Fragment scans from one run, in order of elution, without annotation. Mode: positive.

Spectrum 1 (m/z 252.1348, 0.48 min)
mz	I(rel)
252.136	100
145.101	6
101.062	14
69.075	1

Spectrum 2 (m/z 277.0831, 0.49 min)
mz	I(rel)
277.084	100
252.140	30
235.178	1
235.166	3
234.185	3
216.922	2
155.056	4
116.988	2
112.898	13

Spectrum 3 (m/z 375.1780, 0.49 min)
mz	I(rel)
375.178	100
293.091	9
292.872	12
277.186	4
277.172	5
277.113	9
277.084	97
276.903	3
252.146	15
252.129	12
136.940	12

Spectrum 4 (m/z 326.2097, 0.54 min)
mz	I(rel)
326.209	100
312.192	23
309.223	5
302.170	1
295.168	1
295.095	1
294.213	4
281.094	1
266.179	5
266.153	17
228.194	5
206.151	1
193.161	2
149.021	3
135.117	1
133.063	2
88.115	1
59.052	2

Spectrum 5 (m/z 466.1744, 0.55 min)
mz	I(rel)
463.367	8
463.268	66
463.209	3
463.177	5
449.148	14
445.242	13
437.191	100
435.833	2
418.219	2
405.962	2
393.085	16
337.027	4

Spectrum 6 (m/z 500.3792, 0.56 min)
mz	I(rel)
500.375	100
483.352	68
474.697	13
465.358	8
463.264	40
463.190	21
449.148	41
437.189	93
432.249	8
418.222	9
393.086	31
337.026	12
337.013	8
291.211	9
233.176	15
175.133	23
117.091	8
59.051	19

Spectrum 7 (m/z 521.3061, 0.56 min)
mz	I(rel)
521.307	100
503.294	1
500.376	25
500.334	2
500.299	4
500.180	4
483.350	18
483.322	2
466.169	4
463.267	12
453.159	3
449.143	3
439.199	2
437.195	12
393.083	5
291.222	2
233.177	3
175.133	2

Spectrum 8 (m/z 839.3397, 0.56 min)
mz	I(rel)
839.341	11
521.307	7
453.168	100
425.136	23

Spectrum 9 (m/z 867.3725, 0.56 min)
mz	I(rel)
867.369	24
454.881	2
454.722	3
454.557	10
454.383	3
454.244	4
454.058	3
453.167	100
451.724	3

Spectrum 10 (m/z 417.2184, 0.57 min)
mz	I(rel)
417.218	21
415.210	100
135.080	4
133.065	3
121.092	5
120.089	16
119.085	53
117.070	2

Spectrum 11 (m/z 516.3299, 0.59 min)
mz	I(rel)
516.328	33
502.314	100
473.261	14
460.273	10
415.210	7
102.128	33

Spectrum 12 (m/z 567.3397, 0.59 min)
mz	I(rel)
567.333	27
558.422	100
558.318	42
558.140	6
541.388	48
516.363	11
516.329	44
502.313	93
502.278	20
499.230	7
473.271	11
415.225	21
407.312	5
291.219	9
233.177	9
184.073	10
175.133	12
153.138	83

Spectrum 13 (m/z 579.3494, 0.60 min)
mz	I(rel)
579.349	100
577.480	2
576.420	1
576.368	2
576.324	31
567.328	2
558.414	4
558.312	7
519.187	1
502.316	2
475.150	9
473.278	1
453.191	2
453.156	1
437.191	2
184.073	13
153.137	1
125.000	1

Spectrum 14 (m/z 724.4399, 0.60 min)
mz	I(rel)
724.438	11
664.143	4
579.387	4
579.348	96
579.226	3
576.330	12
475.146	8
454.166	9
453.160	8
437.190	100
435.804	2
432.228	4
310.253	2
310.234	14

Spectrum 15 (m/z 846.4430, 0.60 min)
mz	I(rel)
846.440	26
432.236	42
415.210	100
397.200	2
295.117	2
281.138	9
135.081	4
119.086	13

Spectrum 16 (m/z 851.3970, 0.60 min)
mz	I(rel)
851.397	26
437.193	100
415.211	14

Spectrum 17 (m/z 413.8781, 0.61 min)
mz	I(rel)
397.242	12
397.206	100
263.127	7
133.065	5
119.087	20

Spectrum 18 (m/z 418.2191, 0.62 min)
mz	I(rel)
418.217	7
416.215	100
415.202	2
398.219	3
282.141	3
281.138	2
136.084	2
135.081	4
121.094	2
120.090	15
119.085	18

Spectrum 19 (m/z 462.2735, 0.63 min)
mz	I(rel)
462.275	21
438.197	100
417.217	8
416.216	12
135.081	3
120.088	4
119.086	6

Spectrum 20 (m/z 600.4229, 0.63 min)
mz	I(rel)
600.425	85
514.318	100
514.190	31
490.162	7
462.277	23
438.197	63
417.228	2
417.213	8
416.227	4
416.211	12
415.250	12
415.212	16
186.222	24
186.180	2
184.071	3
99.122	2
57.070	2

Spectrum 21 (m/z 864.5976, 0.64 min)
mz	I(rel)
624.390	100
624.278	13
600.425	33
600.334	8
514.320	13
453.167	30
450.247	8
434.243	8
433.245	10
432.240	16
432.205	8
417.223	7
416.216	30
415.210	31
210.198	17
193.170	10
150.128	8
119.085	8

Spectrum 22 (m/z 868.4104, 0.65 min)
mz	I(rel)
454.171	94
453.166	100

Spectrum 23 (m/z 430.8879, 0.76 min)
mz	I(rel)
430.888	12
415.212	100
414.188	4
395.293	3
320.919	5
318.921	3
297.136	3
281.137	5
280.126	2
279.123	3
263.129	3
210.949	3
208.952	5
135.080	14
133.064	11
119.086	36
117.071	3
98.984	3

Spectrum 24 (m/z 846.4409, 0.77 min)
mz	I(rel)
846.443	11
437.194	2
432.239	27
415.212	100
281.139	6
135.081	2
119.086	8

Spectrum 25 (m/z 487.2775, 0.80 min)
mz	I(rel)
487.282	49
417.274	13
417.218	100
415.211	2
400.219	5
399.211	3
387.192	10
331.128	9
283.139	2
282.142	2
120.088	3
119.087	3
59.063	10

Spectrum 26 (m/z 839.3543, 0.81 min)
mz	I(rel)
839.351	21
487.278	2
453.167	100
425.147	38

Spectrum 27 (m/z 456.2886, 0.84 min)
mz	I(rel)
456.285	11
453.168	100
88.113	5

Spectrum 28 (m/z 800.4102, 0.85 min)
mz	I(rel)
800.416	22
456.285	7
456.170	21
453.167	8
432.239	30
415.212	100
397.200	3
386.209	27
369.182	52
313.120	11
281.138	10
135.081	4
119.086	14

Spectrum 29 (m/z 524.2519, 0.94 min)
mz	I(rel)
524.256	15
522.237	4
507.225	6
451.165	100
450.152	3
449.150	42
433.154	6
395.101	20
393.087	18
387.195	6
377.092	6
337.025	6
331.130	11

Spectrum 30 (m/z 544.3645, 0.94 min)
mz	I(rel)
544.364	100
527.190	4
524.261	12
507.225	6
488.110	6
471.124	3
468.179	3
451.164	95
449.146	2
433.154	8
395.102	24
387.193	9
377.091	5
331.132	14
184.074	3
88.113	23

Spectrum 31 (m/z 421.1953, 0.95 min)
mz	I(rel)
421.200	71
407.182	100
407.126	18
361.178	4

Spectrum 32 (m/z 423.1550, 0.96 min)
mz	I(rel)
423.157	100
421.230	2
421.194	32
421.171	19
421.151	1
421.122	2
407.185	39
407.128	7
406.163	5
377.159	2
350.100	3
349.100	4
334.244	1
321.156	1

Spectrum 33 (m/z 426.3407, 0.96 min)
mz	I(rel)
426.338	18
423.307	3
423.199	5
423.156	100
421.236	3
421.191	31
409.313	20
407.183	17
407.122	4
406.159	6
350.106	13
283.174	9
175.018	3
133.084	4

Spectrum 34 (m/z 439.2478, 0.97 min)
mz	I(rel)
435.155	100
430.261	22
423.155	16
421.186	9
413.191	7
409.324	6
385.201	8
367.188	2
299.229	4
261.113	12
251.126	23
133.066	10
119.087	34

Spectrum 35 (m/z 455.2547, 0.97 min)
mz	I(rel)
455.256	100
439.383	6
439.250	13
439.218	4
439.194	75
439.146	18
435.157	69
430.260	35
426.156	6
421.181	7
420.285	6
407.178	15
263.132	6
261.112	10
251.127	16
119.086	9
59.072	11
59.062	50

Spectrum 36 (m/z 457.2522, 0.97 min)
mz	I(rel)
457.250	56
455.389	6
455.249	51
455.170	100
440.266	24
439.265	4
439.218	6
439.198	24
439.179	6
439.153	4
435.163	22
430.265	8
180.986	7
161.133	19
133.103	8
119.089	7
88.114	7
59.064	23

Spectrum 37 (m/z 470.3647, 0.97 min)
mz	I(rel)
470.365	82
457.317	16
457.275	32
457.255	80
457.165	22
455.258	44
455.193	19
455.168	100
453.343	25
440.268	40
439.200	27
435.159	20
423.245	24
373.228	36
198.989	19
184.074	32
161.135	32
133.084	17

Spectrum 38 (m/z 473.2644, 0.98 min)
mz	I(rel)
473.262	100
470.373	20
470.308	15
470.232	3
457.253	11
457.160	6
455.254	13
455.190	4
455.167	10
453.341	9
440.269	5
435.164	2
429.135	3
391.189	3
327.202	3
184.076	7
133.064	3
59.063	60

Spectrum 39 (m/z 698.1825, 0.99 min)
mz	I(rel)
698.179	31
676.234	5
656.167	65
638.157	3
626.157	2
616.176	100
594.167	7
557.164	29
521.140	7
498.150	6

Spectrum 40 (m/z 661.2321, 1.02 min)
mz	I(rel)
661.242	4
655.205	3
616.175	86
614.180	100
557.159	4
555.168	24
496.156	3

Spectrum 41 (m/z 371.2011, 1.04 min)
mz	I(rel)
371.204	23
369.244	10
369.202	10
352.159	6
321.241	100
321.185	15
315.136	21
313.116	9
278.085	15
268.264	17
194.069	9
185.129	9
175.016	10
173.098	18
157.102	8
145.104	16
133.065	15
59.064	24

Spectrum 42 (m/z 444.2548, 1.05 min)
mz	I(rel)
427.213	43
399.224	27
399.204	33
371.275	100
371.208	17
369.217	23
352.169	17
321.239	55
315.136	37
293.136	15
268.259	66
265.145	14
235.147	32
175.061	31
175.015	20
133.063	23
119.092	25
119.085	91

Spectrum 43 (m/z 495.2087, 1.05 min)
mz	I(rel)
495.216	65
492.306	45
486.328	4
486.284	4
486.256	3
477.308	6
475.305	5
474.310	5
474.292	3
444.290	4
435.151	4
419.233	3
363.168	11
307.111	4
185.122	3
185.076	26
184.073	100
125.002	6

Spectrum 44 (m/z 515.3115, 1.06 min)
mz	I(rel)
515.312	100
502.318	86
502.233	6
495.325	40
495.214	28
492.302	8
484.297	6
457.259	20
439.250	15
397.208	6
323.181	6
263.127	13
261.111	14
185.080	10
184.073	12
161.132	11
119.085	6
59.063	21

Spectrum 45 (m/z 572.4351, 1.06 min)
mz	I(rel)
572.437	19
555.405	3
518.322	100
515.308	3
500.312	8
415.252	3
184.073	35
133.086	2

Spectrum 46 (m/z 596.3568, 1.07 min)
mz	I(rel)
596.354	77
572.435	32
555.408	8
518.323	100
515.312	4
500.319	9
415.252	10
184.072	38

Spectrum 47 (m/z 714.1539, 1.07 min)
mz	I(rel)
714.151	39
690.135	4
672.138	59
669.990	2
654.154	2
654.130	7
616.178	3
610.371	100
610.188	3
610.141	14
608.423	3
596.355	16
572.438	5
537.113	3
518.324	9
184.074	41

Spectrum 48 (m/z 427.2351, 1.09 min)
mz	I(rel)
427.235	39
397.342	3
397.307	3
397.237	4
397.199	100
372.313	25
372.210	3
263.128	40
207.101	20
199.113	6
173.096	2
161.094	3
149.097	3
135.080	14
133.064	5
131.085	2
119.085	3
59.063	20

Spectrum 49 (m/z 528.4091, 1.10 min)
mz	I(rel)
528.410	23
511.384	6
494.323	100
476.312	11
371.230	3
311.255	2
184.073	41
133.085	2
124.999	2

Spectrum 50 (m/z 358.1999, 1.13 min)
mz	I(rel)
358.202	31
341.095	34
313.143	2
301.288	5
301.172	2
301.139	100
301.076	2
300.215	2
267.170	2
217.000	6
205.088	8
198.983	6
173.131	9
145.097	3

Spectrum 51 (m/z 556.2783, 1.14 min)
mz	I(rel)
556.280	12
544.339	56
526.330	5
497.208	3
184.074	100
124.999	6

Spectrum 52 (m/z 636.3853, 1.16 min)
mz	I(rel)
636.388	11
616.176	100
557.162	30
498.152	5
184.074	5

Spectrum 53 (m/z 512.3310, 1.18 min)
mz	I(rel)
512.329	100
484.401	8
484.382	19
484.342	7
484.307	3
467.353	16
449.355	1
419.185	16
398.324	11
398.202	16
327.201	13
229.211	3
184.072	14
177.113	1
133.084	1
125.001	2
104.106	4
89.064	2

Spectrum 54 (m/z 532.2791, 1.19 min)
mz	I(rel)
532.278	55
516.305	100
512.437	2
512.404	2
512.332	16
484.385	3
473.207	11
457.232	59
333.238	4
311.257	7
184.074	4
146.981	2
104.110	3

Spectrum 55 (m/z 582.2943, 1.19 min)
mz	I(rel)
582.295	100
566.320	100
532.278	3
523.222	17
516.302	2
507.247	44
383.255	7
361.272	4
162.954	4
146.981	4

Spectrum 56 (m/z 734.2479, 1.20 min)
mz	I(rel)
734.256	7
674.225	18
674.177	2
616.173	55
606.294	100
582.293	34
566.318	19
547.221	32
523.221	12
507.248	10

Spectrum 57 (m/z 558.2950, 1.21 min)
mz	I(rel)
558.294	100
526.369	2
526.291	46
508.281	3
499.220	24
385.274	43
354.280	1
337.274	1
162.955	4

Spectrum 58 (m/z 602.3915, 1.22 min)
mz	I(rel)
602.389	9
558.294	28
544.338	100
526.327	5
499.221	7
184.072	27

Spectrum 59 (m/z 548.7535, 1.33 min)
mz	I(rel)
544.338	26
526.326	22
258.110	2
186.078	3
185.076	2
184.073	100
125.000	11

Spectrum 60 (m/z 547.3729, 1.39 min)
mz	I(rel)
545.603	3
529.338	18
502.290	43
484.281	8
361.273	16
187.080	2
186.076	10
185.076	28
184.073	100
124.999	4
104.107	4

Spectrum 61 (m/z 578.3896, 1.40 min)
mz	I(rel)
578.389	8
561.274	2
547.350	26
520.338	100
502.328	5
451.164	3
184.072	18

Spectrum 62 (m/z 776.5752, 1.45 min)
mz	I(rel)
776.571	100
774.070	1
759.544	1
616.178	1
591.357	13
570.354	11
552.342	1
547.329	1
221.137	1
184.073	8
177.111	2
133.085	3
89.061	1

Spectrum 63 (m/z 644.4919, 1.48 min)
mz	I(rel)
644.494	100
642.426	1
627.468	2
584.301	1
546.353	13
528.343	2
459.280	21
415.255	1
371.227	1
265.166	1
221.137	1
184.074	9
177.111	3
133.085	5
89.061	2

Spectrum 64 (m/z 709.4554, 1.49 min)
mz	I(rel)
709.448	100
688.520	100
503.304	18

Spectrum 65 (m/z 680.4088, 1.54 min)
mz	I(rel)
680.411	56
662.395	7
644.389	7
620.185	7
619.177	3
618.181	3
592.336	100
574.278	2
533.262	50
496.341	3
409.268	4
387.288	2
184.072	16

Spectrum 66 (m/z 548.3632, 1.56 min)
mz	I(rel)
548.359	100
534.348	4
534.294	37
530.350	6
522.351	12
504.342	1
475.222	10
258.112	1
186.076	4
185.075	6
184.072	17
124.999	1
105.109	1
104.107	2

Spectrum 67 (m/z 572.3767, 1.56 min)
mz	I(rel)
570.525	2
556.440	100
554.349	12
548.359	12
539.414	6
534.293	3
498.346	4
371.228	37
283.175	2
186.077	9
185.075	18
184.072	46
177.111	3
104.108	6

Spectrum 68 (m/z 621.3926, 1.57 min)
mz	I(rel)
621.395	100
600.466	85
583.436	4
572.358	8
518.321	2
415.253	25
177.113	3
133.085	2

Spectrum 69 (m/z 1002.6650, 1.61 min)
mz	I(rel)
1002.668	13
992.672	34
991.670	100
570.355	68
552.343	13
519.324	3
518.319	17
497.341	4
496.338	32
459.248	4
184.073	35

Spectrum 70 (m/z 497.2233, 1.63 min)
mz	I(rel)
479.332	72
478.327	4
420.258	4
314.277	9
313.273	3
258.109	4
185.076	44
184.073	100
125.000	9
105.111	10
104.108	28
86.098	6

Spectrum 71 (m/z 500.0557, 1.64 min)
mz	I(rel)
498.345	100
480.336	18
315.278	2
314.278	2
186.078	15
185.076	19
184.072	41
124.999	4

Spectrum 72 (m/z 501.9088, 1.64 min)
mz	I(rel)
500.352	48
499.348	14
498.344	100
496.336	3
482.353	2
480.329	20
443.272	12
421.263	3
399.253	5
361.272	2
315.281	2
186.079	7
185.076	10
184.073	14

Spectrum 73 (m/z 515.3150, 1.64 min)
mz	I(rel)
515.317	11
502.348	36
500.348	55
499.348	13
498.346	100
482.336	7
480.333	24
479.329	10
478.328	48
478.261	15
449.201	11
443.272	17
313.272	16
240.099	10
184.073	9
124.994	7
104.108	41
86.098	6

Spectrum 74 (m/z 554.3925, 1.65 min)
mz	I(rel)
554.392	8
533.344	19
496.339	100
478.330	6
184.073	13

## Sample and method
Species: Mus musculus
Study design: Mouse dams were fed control, Mediterranean or Western high-fat diets, with or without bisphenol A, before and during pregnancy and lactation. Offspring were weaned onto control diet and their plasma was profiled by untargeted LC-MS at 10 months. The study asks whether prenatal diet affects metabolic programming.
Sample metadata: material: plasma; treatment: maternal Western high-fat diet, no BPA; time: 10 months
Dataset: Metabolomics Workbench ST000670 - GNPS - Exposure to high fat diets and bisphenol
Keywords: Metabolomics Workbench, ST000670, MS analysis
